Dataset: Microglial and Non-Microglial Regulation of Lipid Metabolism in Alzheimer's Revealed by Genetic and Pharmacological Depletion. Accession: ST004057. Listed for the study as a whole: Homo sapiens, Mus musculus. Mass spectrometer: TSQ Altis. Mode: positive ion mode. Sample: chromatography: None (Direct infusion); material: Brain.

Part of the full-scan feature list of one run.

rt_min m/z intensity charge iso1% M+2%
0.59 644.9 3.0e5 - - -
0.60 514.2 3.8e5 - - -
0.60 944.6 3.0e5 - - -
0.61 546.4 3.4e5 - - -
0.61 727.4 3.2e5 - - -
0.61 869.8 3.0e5 - - -
0.61 655.0 2.9e5 - - -
0.61 644.0 2.9e5 - - -
0.62 550.9 4.1e5 - - -
0.62 571.6 3.7e5 - - -
0.62 894.4 3.6e5 - - -
0.62 508.4 3.5e5 - - -
0.62 579.5 2.8e5 - - -
0.62 604.5 2.8e5 - - -
0.63 556.6 4.7e5 - - -
0.63 558.4 4.2e5 - - -
0.63 630.4 4.0e5 - - -
0.63 595.5 3.7e5 - - -
0.64 748.0 4.2e5 - - -
0.65 554.5 3.6e5 - - -
0.65 898.0 3.0e5 - - -
0.65 641.3 2.9e5 - - -
0.67 533.2 4.0e5 - - -
0.67 535.8 3.4e5 - - -
0.68 559.3 6.4e5 - - -
0.68 511.2 4.0e5 - - -
0.68 869.4 3.8e5 - - -
0.68 599.3 3.3e5 - - -
0.68 526.9 3.0e5 - - -
0.68 638.0 2.9e5 - - -
0.68 592.0 2.9e5 - - -
0.68 618.3 2.8e5 - - -
0.69 601.5 5.2e5 - - -
0.69 704.5 4.1e5 - - -
0.69 576.5 3.8e5 - - -
0.69 619.3 3.1e5 - - -
0.69 666.7 3.0e5 - - -
0.69 637.3 2.9e5 - - -
0.69 593.9 2.8e5 - - -
0.69 598.3 4.2e5 - - -
0.69 592.5 4.0e5 - - -
0.70 576.0 4.6e5 - - -
0.70 614.9 3.8e5 - - -
0.70 597.1 3.4e5 - - -
0.70 536.4 3.2e5 - - -
0.70 684.3 2.8e5 - - -
0.71 580.2 3.0e5 - - -
0.73 659.4 4.0e5 - - -
0.73 541.1 3.9e5 - - -
0.73 542.2 3.4e5 - - -
0.74 623.6 3.5e5 - - -
0.74 713.2 4.9e5 - - -
0.74 549.1 3.7e5 - - -
0.74 553.9 3.5e5 - - -
0.75 588.8 5.5e5 - - -
0.76 573.8 5.5e5 - - -
0.76 613.5 3.4e5 - - -
0.76 727.2 3.2e5 - - -
0.77 554.8 5.0e5 - - -
0.77 560.7 4.5e5 - - -
0.77 645.2 4.3e5 - - -
0.77 590.8 4.0e5 - - -
0.77 616.8 3.8e5 - - -
0.77 559.9 3.5e5 - - -
0.77 610.4 3.5e5 - - -
0.78 678.8 4.5e5 - - -
0.78 590.1 3.8e5 - - -
0.79 527.2 4.6e5 - - -
0.79 644.3 4.0e5 - - -
0.79 581.2 3.9e5 - - -
0.79 663.0 3.4e5 - - -
0.79 563.7 2.8e5 - - -
0.79 577.4 3.7e5 - - -
0.79 711.0 3.4e5 - - -
0.79 683.0 3.0e5 - - -
0.80 594.3 5.4e5 - - -
0.80 555.9 5.3e5 - - -
0.80 618.7 3.8e5 - - -
0.80 849.0 3.8e5 - - -
0.80 706.0 3.3e5 - - -
0.80 527.9 3.1e5 - - -
0.80 932.0 2.8e5 - - -
0.81 518.4 4.6e5 - - -
0.81 551.0 3.9e5 - - -
0.81 662.6 3.6e5 - - -
0.81 704.6 3.6e5 - - -
0.81 907.5 3.5e5 - - -
0.81 878.5 3.4e5 - - -
0.81 867.9 3.2e5 - - -
0.81 918.6 3.0e5 - - -
0.81 926.8 2.9e5 - - -
0.82 561.2 5.6e5 - - -
0.82 559.8 4.8e5 - - -
0.82 575.7 4.3e5 - - -
0.82 725.0 4.2e5 - - -
0.82 819.5 4.1e5 - - -
0.82 636.6 3.8e5 - - -
0.82 639.5 3.6e5 - - -
0.82 745.3 3.0e5 - - -
0.83 567.2 5.0e5 - - -
